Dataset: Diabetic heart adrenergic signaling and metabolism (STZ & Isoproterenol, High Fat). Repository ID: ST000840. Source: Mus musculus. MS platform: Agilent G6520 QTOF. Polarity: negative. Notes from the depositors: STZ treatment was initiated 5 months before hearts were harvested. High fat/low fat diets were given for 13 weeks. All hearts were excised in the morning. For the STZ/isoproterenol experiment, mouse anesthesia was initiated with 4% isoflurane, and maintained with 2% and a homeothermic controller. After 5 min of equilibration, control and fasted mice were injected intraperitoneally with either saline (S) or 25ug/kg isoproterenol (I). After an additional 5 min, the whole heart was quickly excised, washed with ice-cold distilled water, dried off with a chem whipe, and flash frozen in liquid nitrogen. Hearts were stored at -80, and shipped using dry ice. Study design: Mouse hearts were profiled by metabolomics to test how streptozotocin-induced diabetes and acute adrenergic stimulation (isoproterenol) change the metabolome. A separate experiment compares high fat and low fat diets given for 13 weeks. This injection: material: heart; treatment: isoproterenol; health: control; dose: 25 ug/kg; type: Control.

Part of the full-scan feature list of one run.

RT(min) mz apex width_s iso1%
14.27 238.848 1.5e3 45 -
14.27 278.834 1.3e3 17 -
14.27 418.051 8.9e2 9 -
14.27 1159.949 8.5e2 90 -
14.27 773.497 8.5e2 36 52
14.27 310.783 8.0e2 6 -
14.29 276.839 1.6e3 48 -
14.29 443.111 1.0e3 16 -
14.31 342.808 8.2e2 22 -
14.31 296.805 8.1e2 17 -
14.32 294.807 1.6e3 45 -
14.32 110.891 1.4e3 45 -
14.34 419.045 2.3e3 23 -
14.34 160.051 1.3e3 10 -
14.34 114.917 9.8e2 55 -
14.37 108.894 1.6e3 55 -
14.37 156.905 1.5e3 17 -
14.39 116.954 1.6e3 65 -
14.39 260.868 1.0e3 28 -
14.39 172.993 8.2e2 8 -
14.44 523.055 2.1e3 10 23
14.44 501.242 1.4e3 16 -
14.44 470.235 1.3e3 68 -
14.44 509.061 1.3e3 10 -
14.44 345.074 1.2e3 10 -
14.44 797.942 1.1e3 11 -
14.44 488.253 1.1e3 26 -
14.44 134.040 9.5e2 7 -
14.44 274.037 9.4e2 41 -
14.44 746.484 8.9e2 45 -
14.44 472.224 8.3e2 27 -
14.44 561.009 8.1e2 10 -
14.46 525.038 3.4e3 9 19
14.46 613.960 2.1e3 11 -
14.46 461.249 1.8e3 20 -
14.46 793.952 1.7e3 12 36
14.46 437.056 1.5e3 18 -
14.46 517.256 1.4e3 15 -
14.46 328.030 1.3e3 12 -
14.46 797.934 1.2e3 11 -
14.46 576.006 1.1e3 12 -
14.46 272.943 1.0e3 10 -
14.46 675.946 1.0e3 10 -
14.46 706.035 9.7e2 9 -
14.46 811.927 9.5e2 12 -
14.46 597.984 8.3e2 14 -
14.47 755.994 3.5e3 10 30
14.47 738.996 2.5e3 12 -
14.47 740.001 2.0e3 12 34
14.47 346.040 1.4e3 8 -
14.47 488.083 1.3e3 10 -
14.47 463.957 1.1e3 12 -
14.47 531.268 9.9e2 8 -
14.47 134.037 9.3e2 12 -
14.47 446.211 8.4e2 14 -
14.47 663.313 8.4e2 18 -
14.49 635.942 3.6e3 12 23
14.49 503.254 1.8e3 19 -
14.49 777.973 1.6e3 11 33
14.49 684.055 1.5e3 12 -
14.49 426.002 1.5e3 10 -
14.49 759.967 1.4e3 12 34
14.49 775.943 1.0e3 10 -
14.49 619.968 9.9e2 9 -
14.49 815.935 8.1e2 13 -
14.51 651.915 3.6e3 13 30
14.51 489.253 2.0e3 17 41
14.51 407.992 2.0e3 8 24
14.51 615.949 1.7e3 11 -
14.51 795.948 1.5e3 11 -
14.51 515.260 1.4e3 21 -
14.51 599.969 1.4e3 12 -
14.51 813.931 1.2e3 11 -
14.51 388.113 9.2e2 20 -
14.51 444.220 9.0e2 20 -
14.51 635.330 8.1e2 17 -
14.52 487.261 3.1e3 22 -
14.52 345.072 1.3e3 34 -
14.52 529.270 1.1e3 9 -
14.52 463.244 9.6e2 16 -
14.52 959.945 9.5e2 9 -
14.54 513.272 1.0e3 23 -
14.54 280.223 9.0e2 13 -
14.56 249.016 8.8e2 42 -
14.57 449.265 8.3e2 17 -
14.62 358.783 8.2e2 33 -
14.64 204.901 2.8e3 97 -
14.64 247.028 1.3e3 29 -
14.64 222.874 1.2e3 29 -
14.66 154.932 3.0e3 35 -
14.66 180.941 8.7e2 66 -
14.67 72.964 1.2e3 59 -
14.67 156.905 1.1e3 36 -
14.71 441.113 2.1e3 128 -
14.75 983.961 1.8e3 540 22
14.79 188.891 8.2e2 24 -
14.80 210.989 1.4e3 10 -
14.82 154.905 3.2e3 13 -
14.82 154.933 2.9e3 13 -
14.87 247.028 1.2e3 21 -
14.92 443.112 1.1e3 110 -
14.99 245.074 2.6e3 12 -
14.99 238.849 9.9e2 10 -
15.00 232.910 1.5e3 15 -
15.00 399.013 1.3e3 10 -
15.12 276.975 2.0e3 8 -
15.12 294.806 1.0e3 10 -
15.15 276.838 1.0e3 25 -
15.17 515.256 8.3e2 6 -
15.20 146.035 9.2e2 15 -
15.22 294.810 9.6e2 8 -
15.27 116.952 1.2e3 38 -
15.27 258.024 1.1e3 8 -
15.30 434.275 8.6e2 56 -
15.34 134.885 1.6e3 93 -
15.34 122.959 1.5e3 80 -
15.35 170.996 8.7e2 15 -
15.37 501.241 8.2e2 4 -
15.39 272.041 2.0e3 8 -
15.39 271.089 1.1e3 13 -
15.42 247.028 1.6e3 21 -
15.42 959.939 1.1e3 96 -
15.42 515.262 9.2e2 17 42
15.43 467.014 1.7e3 13 -
15.43 327.051 1.4e3 8 -
15.45 482.987 3.0e3 10 21
15.45 146.032 9.7e2 13 -
15.47 520.952 9.4e2 12 -
15.48 425.054 1.0e3 11 -
15.50 387.099 3.9e3 11 -
15.53 388.111 1.1e3 36 -
15.53 409.082 8.3e2 13 -
15.55 463.250 9.4e2 13 -
15.57 449.270 9.5e2 32 -
15.60 515.257 1.0e3 5 -
15.63 122.968 1.5e3 6 -
15.63 381.968 9.5e2 22 -
15.63 145.053 9.2e2 6 -
15.65 345.070 1.6e3 37 -
15.68 346.018 1.4e3 10 -
15.68 249.021 1.3e3 55 -
15.68 513.273 1.2e3 58 -
15.68 488.260 1.1e3 130 -
15.68 501.241 1.0e3 28 -
15.68 244.045 9.4e2 22 -
15.70 489.255 1.7e3 207 -
15.70 254.061 8.6e2 30 -
15.70 472.224 8.4e2 9 -
15.72 182.047 3.6e3 20 -
15.72 96.962 2.9e3 15 -
15.72 78.953 1.8e3 20 -
15.72 470.235 1.6e3 97 -
15.72 288.051 9.2e2 14 -
15.72 177.024 8.2e2 23 -
15.73 272.074 4.2e3 27 -
15.73 242.066 2.3e3 20 -
15.73 143.037 1.4e3 22 -
15.73 95.955 9.3e2 18 -
15.75 167.027 1.0e3 11 -
15.75 145.050 8.9e2 15 -
15.77 122.972 1.9e3 14 -
15.77 365.995 1.3e3 29 -
15.77 286.899 1.2e3 7 -
15.77 529.265 9.4e2 37 -
15.77 329.053 9.4e2 16 -
15.78 346.014 1.4e3 30 -
15.78 515.266 1.0e3 37 -
15.78 273.078 9.4e2 14 -
15.80 228.085 9.2e2 25 -
15.82 401.971 9.2e2 22 -
15.83 325.010 1.7e3 20 -
15.83 444.219 8.8e2 50 -
15.85 472.231 9.5e2 51 -
15.85 490.258 8.0e2 29 -
15.87 347.074 8.9e2 23 -
15.93 255.061 1.5e3 19 -
15.93 258.905 1.4e3 4 -
15.95 247.028 1.9e3 183 -
15.95 345.065 1.8e3 13 -
16.00 345.071 1.9e3 60 -
16.02 174.944 9.2e2 15 -
16.05 274.038 1.6e3 72 -
16.06 122.963 1.3e3 13 -
16.08 132.926 9.3e2 19 -
16.10 503.248 1.0e3 13 -
16.11 210.915 1.2e3 45 -
16.11 248.959 1.1e3 15 -
16.11 288.894 9.5e2 21 -
16.15 116.949 1.0e3 9 -
16.18 388.118 9.3e2 8 -
16.20 714.136 1.6e3 14 37
16.20 236.851 1.0e3 10 -
16.26 176.034 8.2e2 40 -
16.28 116.953 1.1e3 7 -
16.28 408.261 8.3e2 28 -
16.31 78.953 3.0e3 13 -
16.31 174.946 9.1e2 16 -
16.31 177.956 8.9e2 10 -
16.33 161.983 1.2e3 11 -
16.33 145.052 9.3e2 39 -
